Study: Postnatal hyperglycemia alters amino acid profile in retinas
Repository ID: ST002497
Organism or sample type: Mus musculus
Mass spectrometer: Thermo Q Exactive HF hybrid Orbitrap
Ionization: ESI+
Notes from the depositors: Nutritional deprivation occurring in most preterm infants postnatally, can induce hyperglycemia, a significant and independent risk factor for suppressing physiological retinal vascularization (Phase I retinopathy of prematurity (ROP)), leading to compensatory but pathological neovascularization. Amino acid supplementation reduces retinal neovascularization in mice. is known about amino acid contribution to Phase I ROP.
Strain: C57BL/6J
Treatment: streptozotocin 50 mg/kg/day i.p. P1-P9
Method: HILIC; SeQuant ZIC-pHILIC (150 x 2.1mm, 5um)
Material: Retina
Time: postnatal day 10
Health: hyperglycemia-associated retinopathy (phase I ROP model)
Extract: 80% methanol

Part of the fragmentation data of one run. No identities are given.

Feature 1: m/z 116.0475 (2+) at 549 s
70.0659   100

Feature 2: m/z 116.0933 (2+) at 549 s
70.0659   100

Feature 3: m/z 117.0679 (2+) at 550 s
71.0691   100
70.0659   29

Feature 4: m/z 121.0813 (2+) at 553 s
121.0808   17
75.0763   10
74.0791   19
74.0728   100

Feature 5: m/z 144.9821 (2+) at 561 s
144.9819   11
127.0761   5
121.9665   100
98.0782   22
62.9299   56

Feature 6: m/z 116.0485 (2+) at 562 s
70.0658   100

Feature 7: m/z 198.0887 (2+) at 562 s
198.0891   40
139.0157   7
100.1126   100
86.0971   8
72.0815   12

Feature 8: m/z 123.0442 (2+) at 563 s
123.0441   31
105.0453   7
95.0498   100
77.0393   6
53.0394   9

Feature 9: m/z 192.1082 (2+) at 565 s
192.1083   11
174.0849   72
156.0744   17
145.0995   100
130.0677   28
127.0762   23
101.0698   20
98.0782   52

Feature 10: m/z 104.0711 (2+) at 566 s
104.0709   7
86.0604   5
58.0659   100

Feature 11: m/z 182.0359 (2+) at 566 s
165.0547   66
147.0442   17
136.0758   100
123.0443   29
119.0495   24
107.0497   4
95.0497   21
91.0548   53

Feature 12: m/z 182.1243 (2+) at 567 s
165.0547   63
147.0442   18
136.0758   100
123.0444   30
119.0495   23
95.0498   21
91.0549   55

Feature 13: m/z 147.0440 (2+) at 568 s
147.0443   41
123.9647   13
119.0495   100
103.0546   6
101.0797   13
91.0548   46
65.0394   16
64.9280   8

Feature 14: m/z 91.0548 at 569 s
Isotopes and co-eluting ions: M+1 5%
91.0549   100
81.7127   3
75.7372   3
74.8129   3
69.8134   3
68.3755   2
65.0394   24
53.7515   3
50.8452   3
50.6105   2

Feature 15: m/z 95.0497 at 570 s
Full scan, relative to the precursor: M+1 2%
95.0497   100
78.9887   4
77.0392   6
68.9168   5
53.0394   14

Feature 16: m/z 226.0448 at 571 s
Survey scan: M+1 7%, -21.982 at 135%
226.0454   100
215.0697   13
157.0752   2
155.0425   5
136.0070   2
115.9043   2

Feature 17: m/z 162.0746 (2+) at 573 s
103.0395   87
102.0919   37
85.0290   45
60.0815   100
59.0737   6
58.0659   7
57.0343   13

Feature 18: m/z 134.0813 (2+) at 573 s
134.0811   13
116.0708   11
98.0969   19
98.0601   6
88.0764   100
79.0549   6
70.0659   41

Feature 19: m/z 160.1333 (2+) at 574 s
160.1334   100
101.0603   25
83.0499   7
60.0816   25
59.0500   6
58.0660   1
55.0551   22

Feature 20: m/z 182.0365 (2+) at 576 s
165.0547   68
147.0441   18
136.0758   100
123.0443   29
119.0495   23
95.0497   18
91.0548   51

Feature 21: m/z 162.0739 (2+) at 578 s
103.0395   90
102.0919   36
85.0291   43
60.0815   100
59.0737   6
58.0659   7
57.0343   14

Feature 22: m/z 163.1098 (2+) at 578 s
104.0428   82
103.0952   43
103.0394   68
102.0919   21
86.0324   46
85.0291   39
61.0849   71
60.0815   100
58.0376   11
57.0342   18

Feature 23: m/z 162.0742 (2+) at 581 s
103.0394   90
102.0919   35
85.0290   48
60.0815   100
59.0737   7
58.0659   9
57.0343   15

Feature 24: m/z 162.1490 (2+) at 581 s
103.0395   90
102.0919   39
85.0291   37
60.0816   100
59.0737   6
58.0660   6
57.0343   11

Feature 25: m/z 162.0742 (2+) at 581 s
103.0394   83
102.0919   38
85.0290   48
60.0815   100
59.0737   7
58.0659   8
57.0343   15

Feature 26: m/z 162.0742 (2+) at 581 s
103.0394   83
102.0918   38
85.0290   48
60.0815   100
59.0737   5
58.0659   9
57.0343   15

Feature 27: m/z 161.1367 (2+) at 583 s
161.1369   100
102.0637   16
101.0602   10
84.0531   3
83.0498   2
61.0849   9
60.0816   17
59.0499   4
56.0584   12
55.0550   10

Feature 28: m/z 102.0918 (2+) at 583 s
102.0919   100
100.5295   4
74.0971   5
69.8135   4
62.6571   5
59.8184   4
59.0737   42
58.0691   7
58.0660   50
56.5477   5

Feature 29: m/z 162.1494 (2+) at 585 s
103.0395   90
102.0919   34
85.0291   41
60.0816   100
59.0737   5
58.0659   7
57.0343   12

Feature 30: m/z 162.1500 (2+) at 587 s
103.0395   93
102.0918   36
85.0291   40
60.0815   100
59.0737   6
58.0658   8
57.0343   10

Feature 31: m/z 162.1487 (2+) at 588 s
103.0394   89
102.0918   37
85.0290   45
60.0815   100
59.0737   7
58.0659   8
57.0343   14

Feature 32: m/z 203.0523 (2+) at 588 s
215.7993   5
203.0528   81
70.0659   100

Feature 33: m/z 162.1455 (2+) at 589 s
103.0395   98
102.0919   34
85.0290   42
60.0815   100
59.0737   5
58.0659   7
57.0343   12

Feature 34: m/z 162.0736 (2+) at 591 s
103.0394   92
102.0919   39
85.0291   48
60.0815   100
59.0737   6
58.0659   8
57.0343   13

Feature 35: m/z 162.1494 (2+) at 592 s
103.0395   84
102.0918   36
85.0291   45
60.0815   100
59.0737   7
58.0659   7
57.0343   14

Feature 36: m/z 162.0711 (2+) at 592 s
103.0394   83
102.0919   35
85.0291   42
60.0815   100
59.0738   6
58.0659   7
57.0343   14

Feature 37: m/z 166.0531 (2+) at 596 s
166.0530   17
149.0268   15
120.0812   6
102.0555   14
75.0270   24
74.0244   100
56.0503   34

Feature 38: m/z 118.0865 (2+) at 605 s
118.0866   25
100.0762   33
87.0447   100
82.0659   4
72.0818   10
69.0343   21

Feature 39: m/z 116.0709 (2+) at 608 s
116.0712   19
70.0659   100

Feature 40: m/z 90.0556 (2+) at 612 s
104.3188   6
90.0556   100
83.4164   6
74.6773   5
72.0814   55
70.0659   6
52.5717   6

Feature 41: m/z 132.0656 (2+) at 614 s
132.0659   28
114.0552   4
86.0607   100
68.0503   5
58.0659   8

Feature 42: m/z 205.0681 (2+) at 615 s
215.5332   5
205.0684   100
188.0712   3
186.9430   1
171.4290   1
139.0792   1
117.7018   1
114.1579   1
83.4598   1
69.8152   1

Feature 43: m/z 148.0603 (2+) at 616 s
102.0555   100
92.0882   5
74.0608   11
56.0503   58
51.7316   5

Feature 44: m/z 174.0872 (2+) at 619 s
174.0875   39
114.0553   100
71.0498   10
70.0659   69
68.0503   9
60.0564   5

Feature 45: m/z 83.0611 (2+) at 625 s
83.0611   100
61.3693   57
57.9013   50

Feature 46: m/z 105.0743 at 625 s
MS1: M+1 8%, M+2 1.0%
105.0744   53
87.0639   100
75.0453   25
58.0373   37

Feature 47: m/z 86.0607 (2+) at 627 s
100.5261   8
99.7868   9
96.7162   9
90.1213   10
86.0609   21
57.0343   100
52.8425   9
51.2909   11
50.4665   10

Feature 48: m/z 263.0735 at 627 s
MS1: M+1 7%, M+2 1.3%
263.0739   100
214.1463   8
157.0810   1
143.1732   1

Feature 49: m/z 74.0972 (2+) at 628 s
91.9953   1
88.3537   2
74.0972   100
69.4658   1
58.9283   1
57.0707   2
56.0501   1
54.6387   1
53.7510   1

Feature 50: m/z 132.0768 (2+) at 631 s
132.0769   63
90.0556   100
86.0607   7

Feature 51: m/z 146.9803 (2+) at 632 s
146.9806   6
139.3803   5
123.9646   100
115.4023   6
115.1471   5
88.3551   6
88.0479   17
87.0448   13
86.9923   5
64.9280   65

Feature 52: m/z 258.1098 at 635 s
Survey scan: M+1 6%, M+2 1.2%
258.1103   40
125.0000   13
104.1075   100
98.9847   7
86.0971   13
71.0737   5
60.0816   9

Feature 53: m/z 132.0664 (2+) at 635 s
90.0556   100
86.0607   5

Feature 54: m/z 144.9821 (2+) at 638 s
144.9822   7
121.9665   100
62.9298   54

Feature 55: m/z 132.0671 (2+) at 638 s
90.0556   100
86.0607   5

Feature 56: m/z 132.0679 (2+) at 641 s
90.0556   100

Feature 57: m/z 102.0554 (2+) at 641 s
102.0555   9
84.0449   6
56.0503   100

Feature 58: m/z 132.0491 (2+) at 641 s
90.0555   100
86.0607   4

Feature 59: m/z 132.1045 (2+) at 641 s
90.0556   100

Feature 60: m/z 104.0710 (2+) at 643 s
124.1282   10
104.0708   53
87.0446   10
86.0606   100
69.9714   12
65.7998   11
60.0815   57
58.0658   31
57.0342   40
52.1116   11
